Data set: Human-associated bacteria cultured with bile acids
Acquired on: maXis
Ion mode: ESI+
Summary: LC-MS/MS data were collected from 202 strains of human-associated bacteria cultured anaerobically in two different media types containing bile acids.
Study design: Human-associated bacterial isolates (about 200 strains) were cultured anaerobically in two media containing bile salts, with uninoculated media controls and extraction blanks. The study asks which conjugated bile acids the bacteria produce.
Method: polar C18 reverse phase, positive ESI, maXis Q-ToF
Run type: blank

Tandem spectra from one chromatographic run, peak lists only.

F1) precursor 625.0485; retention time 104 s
```text
623.0321 : 16
622.0290 : 100
558.0182 : 5
540.0068 : 13
477.9911 : 5
```

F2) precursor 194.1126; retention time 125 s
```text
190.9666 : 6
178.9191 : 5
160.9074 : 9
156.9599 : 10
144.9640 : 11
140.9491 : 12
136.9302 : 9
135.0699 : 9
135.0429 : 100
114.9615 : 11
114.9450 : 9
111.9356 : 9
109.0548 : 11
107.0498 : 26
106.9831 : 11
100.9918 : 12
96.9381 : 6
85.9451 : 10
81.9470 : 9
78.0427 : 10
77.0151 : 10
```

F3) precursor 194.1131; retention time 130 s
```text
184.9117 : 12
172.9576 : 7
169.1311 : 10
163.1230 : 10
163.0390 : 9
154.9399 : 10
151.0673 : 9
146.9730 : 8
135.0431 : 100
134.0688 : 9
126.9694 : 10
125.0568 : 12
118.9227 : 18
117.0318 : 9
116.9650 : 20
113.9674 : 7
109.9613 : 7
107.0483 : 44
98.0601 : 12
84.9594 : 8
77.0405 : 18
```

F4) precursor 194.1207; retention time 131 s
```text
190.9668 : 6
188.9797 : 10
158.0110 : 6
154.0795 : 5
148.0419 : 7
139.9502 : 6
136.9400 : 7
136.0481 : 18
135.0437 : 99
133.9278 : 11
125.0000 : 5
122.0597 : 4
118.9548 : 5
114.9375 : 5
108.0519 : 9
107.0502 : 100
105.0711 : 5
98.0606 : 10
90.9492 : 6
84.9586 : 6
81.9478 : 5
77.0365 : 7
```

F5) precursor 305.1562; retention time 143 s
```text
305.1585 : 100
285.8844 : 8
267.9150 : 9
262.9255 : 7
258.9880 : 10
250.9950 : 5
248.8643 : 5
240.8658 : 4
233.0387 : 6
222.0291 : 7
221.9290 : 10
208.8824 : 4
194.9269 : 6
193.0271 : 6
182.9321 : 7
171.0291 : 6
160.9193 : 6
150.9901 : 8
144.0415 : 7
127.0585 : 6
102.9701 : 7
85.0832 : 5
84.9582 : 14
82.0660 : 6
```

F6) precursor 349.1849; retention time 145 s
```text
349.1866 : 100
341.8812 : 10
335.9836 : 7
325.8195 : 10
311.1844 : 10
304.9515 : 13
301.9393 : 10
299.8346 : 10
296.8637 : 7
293.9974 : 11
285.0372 : 7
275.0170 : 9
271.9033 : 14
270.8797 : 12
269.9302 : 9
268.9490 : 9
266.9731 : 19
258.8860 : 11
255.0891 : 13
252.9023 : 13
247.1047 : 12
224.9785 : 7
218.8686 : 10
213.8944 : 9
212.9363 : 11
203.1152 : 13
197.1315 : 10
186.9266 : 7
162.9235 : 11
158.9311 : 9
151.1451 : 7
149.0122 : 12
140.0706 : 12
123.9614 : 11
112.0433 : 14
103.0040 : 9
```

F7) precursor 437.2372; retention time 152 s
```text
437.2364 : 100
423.8088 : 8
418.9242 : 8
372.0644 : 6
362.8427 : 4
359.2440 : 7
345.2274 : 10
340.9180 : 8
324.8518 : 7
320.8532 : 5
320.0058 : 11
318.1682 : 8
307.0247 : 7
295.8002 : 7
289.0090 : 8
286.9629 : 6
286.0986 : 4
284.1519 : 10
282.9754 : 5
277.0738 : 4
276.9438 : 9
260.9256 : 4
224.9165 : 6
210.0798 : 7
206.9674 : 6
203.0529 : 8
185.0101 : 8
155.0809 : 9
84.9595 : 4
84.0851 : 7
```

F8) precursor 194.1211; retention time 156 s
```text
194.1198 : 16
192.1750 : 4
178.0558 : 5
176.1436 : 6
173.0569 : 6
171.9439 : 6
158.1075 : 5
150.9665 : 8
136.0475 : 12
135.0444 : 100
133.0660 : 6
118.9287 : 8
114.9511 : 5
109.1011 : 5
107.0504 : 54
104.0064 : 5
84.9597 : 5
84.0821 : 6
82.0140 : 6
```

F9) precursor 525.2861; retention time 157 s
```text
525.2906 : 100
488.2672 : 9
475.0668 : 10
466.9043 : 8
446.9014 : 14
431.9562 : 6
418.3892 : 9
416.8652 : 8
402.2530 : 11
399.7426 : 10
390.8306 : 10
389.8611 : 8
385.7609 : 8
372.9281 : 9
362.8152 : 8
344.9647 : 8
343.9727 : 9
337.8270 : 12
322.9590 : 6
322.8400 : 5
317.0641 : 12
305.9242 : 9
301.8947 : 9
292.9871 : 5
288.1438 : 11
284.1398 : 11
275.8938 : 10
266.1085 : 13
260.9573 : 6
220.9436 : 11
214.9150 : 10
188.9138 : 9
157.0166 : 9
111.1161 : 12
```

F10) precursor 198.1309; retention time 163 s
```text
176.9826 : 7
175.0634 : 7
174.9856 : 15
169.1380 : 6
158.9680 : 6
154.9423 : 5
154.0740 : 5
139.9783 : 4
137.1164 : 6
135.9423 : 5
133.9046 : 4
126.0794 : 5
124.1131 : 6
124.0058 : 7
119.0998 : 5
116.9183 : 7
109.0282 : 5
105.0710 : 5
100.0725 : 7
92.0579 : 22
91.0548 : 100
84.9588 : 6
```

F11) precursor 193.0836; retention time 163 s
```text
181.0944 : 11
177.1022 : 7
168.9337 : 8
165.0541 : 8
164.1094 : 7
162.1055 : 7
153.0210 : 10
152.0417 : 15
150.9332 : 11
144.9303 : 5
136.0481 : 12
135.0453 : 100
132.9027 : 10
117.0390 : 12
114.9542 : 9
112.9927 : 8
107.0485 : 52
90.9055 : 9
82.9782 : 8
80.9475 : 6
76.9269 : 8
```

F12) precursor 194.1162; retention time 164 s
```text
168.9538 : 8
163.1194 : 9
152.9515 : 7
152.9330 : 8
148.0817 : 11
147.0848 : 14
136.0491 : 15
135.0445 : 100
134.0763 : 12
133.9246 : 5
131.0234 : 10
121.0876 : 7
117.9689 : 8
107.0492 : 71
99.9790 : 4
86.9931 : 8
84.9587 : 8
```

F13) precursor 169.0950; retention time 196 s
```text
152.9516 : 12
150.9779 : 9
148.9865 : 5
144.9633 : 6
139.0339 : 11
126.9978 : 5
125.0912 : 8
114.9527 : 12
102.9726 : 5
102.9532 : 7
84.9597 : 100
```

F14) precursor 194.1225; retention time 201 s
```text
180.0070 : 7
168.9240 : 5
160.9111 : 10
154.0734 : 8
148.0171 : 8
144.8925 : 8
143.0824 : 7
136.9226 : 8
136.0455 : 14
135.0977 : 6
135.0442 : 100
120.0785 : 8
112.9891 : 8
108.0573 : 12
107.0742 : 8
107.0488 : 88
100.0763 : 12
98.0580 : 9
77.0396 : 7
```

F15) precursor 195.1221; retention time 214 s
```text
193.1814 : 7
185.0541 : 10
154.9436 : 11
152.1081 : 12
150.9405 : 9
149.0493 : 6
141.9549 : 10
136.0502 : 33
135.0443 : 100
126.0753 : 9
107.0473 : 10
100.9930 : 13
91.0521 : 13
85.0778 : 10
84.9605 : 36
84.0335 : 11
```

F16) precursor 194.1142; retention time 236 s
```text
194.1138 : 12
170.9507 : 8
167.0173 : 6
137.0490 : 6
135.0442 : 100
131.0029 : 6
127.9872 : 5
116.9629 : 6
108.0525 : 6
107.0496 : 53
85.9476 : 6
84.9656 : 8
82.0101 : 6
```

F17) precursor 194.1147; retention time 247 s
```text
149.1063 : 8
140.0583 : 15
136.0482 : 30
135.0438 : 100
132.9296 : 8
127.9372 : 5
113.9623 : 8
108.0533 : 12
107.0492 : 88
100.1055 : 5
91.0541 : 7
79.0556 : 9
76.9706 : 9
```

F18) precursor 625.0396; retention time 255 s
```text
623.0295 : 17
622.0289 : 100
540.0060 : 12
```

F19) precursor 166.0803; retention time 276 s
```text
166.0825 : 5
149.0753 : 7
136.9213 : 5
125.9863 : 8
124.0890 : 13
120.0812 : 12
109.0407 : 5
102.9703 : 10
95.9795 : 6
86.9412 : 6
84.9601 : 100
83.0613 : 4
82.9807 : 4
81.0332 : 5
```

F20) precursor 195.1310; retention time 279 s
```text
192.9063 : 6
173.0405 : 6
172.9309 : 9
169.9901 : 7
137.1406 : 4
137.1084 : 9
136.0480 : 14
135.0438 : 99
134.9561 : 5
132.0890 : 8
108.0533 : 7
107.0502 : 100
102.9482 : 8
98.0603 : 15
95.0508 : 7
84.9583 : 10
77.0392 : 5
```

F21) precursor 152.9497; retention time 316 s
```text
151.1225 : 77
144.0041 : 53
135.0541 : 80
127.0887 : 50
110.0705 : 43
84.9643 : 100
82.0659 : 55
```

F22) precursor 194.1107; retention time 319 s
```text
192.1381 : 9
161.9561 : 7
149.1049 : 9
136.0675 : 14
135.0434 : 100
134.0208 : 7
133.0208 : 9
132.0068 : 10
126.9711 : 8
124.1139 : 10
107.0509 : 45
105.0682 : 7
101.9485 : 5
80.9943 : 6
77.0392 : 8
```

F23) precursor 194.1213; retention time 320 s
```text
185.9265 : 5
179.0338 : 5
178.1363 : 6
176.0699 : 7
171.9619 : 13
170.0510 : 7
151.1256 : 6
135.0440 : 100
127.0051 : 6
108.0488 : 9
107.0491 : 58
105.0670 : 7
98.0584 : 5
90.9041 : 10
79.0556 : 5
```

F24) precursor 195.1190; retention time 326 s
```text
179.0442 : 9
158.9305 : 8
152.0881 : 12
149.1068 : 4
136.0476 : 13
135.0446 : 100
132.9713 : 9
116.0072 : 13
112.9913 : 14
109.0473 : 7
107.0496 : 51
100.9395 : 8
98.0457 : 7
95.0503 : 8
91.0611 : 12
84.9585 : 11
```

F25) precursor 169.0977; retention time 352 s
```text
125.9881 : 9
114.9646 : 5
107.0629 : 7
98.0984 : 7
84.9602 : 100
```

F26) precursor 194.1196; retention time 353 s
```text
162.0779 : 5
141.1354 : 5
135.0437 : 100
135.0071 : 6
114.9166 : 5
108.0522 : 14
107.0503 : 59
99.9873 : 6
97.9902 : 5
84.9615 : 12
79.0524 : 7
```

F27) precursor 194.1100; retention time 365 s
```text
135.0440 : 90
108.0536 : 17
107.0508 : 100
105.0410 : 7
100.9397 : 14
91.0558 : 8
84.9631 : 18
84.9389 : 20
82.9344 : 12
```

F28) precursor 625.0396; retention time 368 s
```text
623.0310 : 17
622.0276 : 100
540.0080 : 13
477.9904 : 5
475.9931 : 5
```

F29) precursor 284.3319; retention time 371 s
```text
263.8981 : 58
261.1429 : 100
243.1316 : 52
229.1064 : 75
201.1929 : 68
184.8913 : 73
179.9112 : 58
177.1763 : 70
172.9432 : 85
170.1141 : 58
159.9918 : 97
109.1017 : 57
84.9576 : 63
82.9445 : 60
```

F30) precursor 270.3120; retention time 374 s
```text
270.3150 : 100
260.9859 : 9
258.0767 : 6
232.1082 : 10
227.1842 : 9
211.1224 : 6
211.0753 : 10
199.1110 : 9
187.2191 : 10
186.2372 : 11
186.2178 : 11
154.9671 : 11
147.0720 : 15
139.0359 : 10
105.0687 : 11
102.1302 : 9
92.0234 : 9
80.9490 : 11
```

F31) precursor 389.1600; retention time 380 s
```text
325.0591 : 8
324.0785 : 9
323.3743 : 5
323.1572 : 16
323.0757 : 24
307.0552 : 5
305.0682 : 23
299.2321 : 12
289.0580 : 7
288.0556 : 19
287.0553 : 29
254.0769 : 9
248.0358 : 9
247.0465 : 100
229.0361 : 39
213.0215 : 7
211.0227 : 27
208.0355 : 11
169.1069 : 8
149.0210 : 8
120.9865 : 10
116.0720 : 9
108.9944 : 11
92.0622 : 9
91.0536 : 8
```

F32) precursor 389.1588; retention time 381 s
```text
386.3055 : 8
325.0803 : 10
324.0752 : 16
323.2475 : 11
323.0725 : 43
315.2159 : 7
306.0737 : 8
305.0609 : 36
291.0462 : 9
289.0588 : 8
288.0579 : 17
287.0499 : 31
249.7718 : 5
249.0419 : 19
248.0509 : 44
247.0439 : 100
230.0402 : 10
229.0326 : 41
213.0145 : 9
212.0523 : 6
211.0266 : 16
197.0159 : 10
184.8887 : 7
135.0099 : 10
119.0875 : 9
104.0583 : 17
99.0264 : 8
86.1020 : 12
```

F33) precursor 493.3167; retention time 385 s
```text
493.3128 : 100
491.3322 : 2
490.3406 : 2
490.0596 : 2
488.1123 : 3
479.3232 : 2
452.2331 : 3
449.2274 : 2
403.2484 : 4
385.7673 : 2
377.2449 : 4
375.1937 : 3
370.2342 : 2
355.2469 : 3
309.1684 : 3
287.1457 : 3
271.0488 : 4
215.1229 : 3
199.0972 : 2
174.9522 : 6
148.9188 : 2
128.9573 : 3
90.9767 : 7
```

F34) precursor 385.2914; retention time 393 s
```text
385.2890 : 100
383.2746 : 13
383.2193 : 7
382.4400 : 6
366.1767 : 5
345.1274 : 6
301.0706 : 6
299.0618 : 55
297.0864 : 4
285.0061 : 7
282.2747 : 5
281.0482 : 11
266.9971 : 6
265.0147 : 7
227.0256 : 7
225.0439 : 47
223.0647 : 32
207.0377 : 12
207.0075 : 6
184.9074 : 4
184.8836 : 8
149.0460 : 5
```

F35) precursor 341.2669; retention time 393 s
```text
341.2652 : 100
338.3455 : 8
213.0107 : 8
183.1187 : 6
137.0597 : 10
136.1212 : 10
123.0767 : 9
97.0950 : 12
93.0723 : 9
```

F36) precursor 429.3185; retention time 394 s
```text
429.3211 : 100
427.3352 : 3
427.3069 : 3
373.1431 : 2
367.2563 : 2
361.1252 : 3
357.2249 : 2
321.2165 : 2
312.3042 : 2
295.2114 : 3
261.1454 : 2
226.9540 : 14
224.8820 : 3
202.9055 : 3
184.8912 : 6
182.8986 : 4
160.9656 : 3
158.9645 : 15
90.9770 : 37
```

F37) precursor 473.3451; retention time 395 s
```text
473.3456 : 100
415.0988 : 4
407.1888 : 3
290.9922 : 5
276.1719 : 6
251.9981 : 7
200.9500 : 15
196.9185 : 5
191.0305 : 5
97.0662 : 4
```

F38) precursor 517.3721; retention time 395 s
```text
517.3691 : 100
514.3564 : 6
505.7147 : 11
501.3056 : 10
408.8802 : 7
379.2525 : 5
315.1918 : 8
302.1548 : 9
256.2598 : 6
229.2459 : 17
224.8770 : 9
216.9194 : 7
184.8970 : 10
125.0242 : 16
106.9665 : 10
```

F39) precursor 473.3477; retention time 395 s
```text
473.3454 : 100
471.3005 : 7
471.2491 : 4
417.2911 : 5
413.2585 : 6
361.0925 : 5
340.1562 : 5
323.1292 : 10
292.8670 : 8
284.2668 : 7
252.8796 : 10
226.9494 : 6
224.8818 : 4
219.0939 : 11
200.9527 : 37
184.8945 : 6
162.9400 : 5
152.1534 : 5
90.9772 : 6
```

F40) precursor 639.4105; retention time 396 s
```text
639.4080 : 100
637.4916 : 9
637.4017 : 15
528.8707 : 5
522.8998 : 8
510.8057 : 9
483.3366 : 7
463.1470 : 5
438.1907 : 9
436.9768 : 7
430.8313 : 10
413.2570 : 8
410.8035 : 4
394.8980 : 8
388.7859 : 5
381.1487 : 5
352.9022 : 6
346.7817 : 6
343.0120 : 10
328.0128 : 9
306.0865 : 5
305.0906 : 10
189.1152 : 7
184.8877 : 15
179.1031 : 7
167.0535 : 5
158.9677 : 16
139.0721 : 10
123.1160 : 9
```
